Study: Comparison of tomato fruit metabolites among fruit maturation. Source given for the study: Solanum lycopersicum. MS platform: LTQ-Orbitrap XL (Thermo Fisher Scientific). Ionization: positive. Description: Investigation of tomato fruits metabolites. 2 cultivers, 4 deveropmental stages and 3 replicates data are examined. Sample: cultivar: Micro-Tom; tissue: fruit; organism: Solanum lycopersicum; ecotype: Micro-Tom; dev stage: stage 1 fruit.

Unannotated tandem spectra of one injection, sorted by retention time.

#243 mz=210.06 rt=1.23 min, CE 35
192.69 1
209.67 100

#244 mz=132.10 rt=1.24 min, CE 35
131.66 100

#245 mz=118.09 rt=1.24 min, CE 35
117.68 100

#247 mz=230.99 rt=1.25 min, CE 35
201.76 1
214.12 1
230.63 100

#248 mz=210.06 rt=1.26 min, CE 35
192.68 100

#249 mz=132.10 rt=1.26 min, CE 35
131.64 100

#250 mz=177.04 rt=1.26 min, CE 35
116.96 1
130.84 1
146.94 1
156.80 1
176.76 100

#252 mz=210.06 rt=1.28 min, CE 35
192.70 100

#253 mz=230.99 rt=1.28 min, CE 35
212.87 1
230.59 100

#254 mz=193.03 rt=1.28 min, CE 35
146.63 3
174.65 100

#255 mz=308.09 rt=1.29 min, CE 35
178.66 2
307.77 100

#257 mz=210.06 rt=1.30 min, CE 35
192.69 100
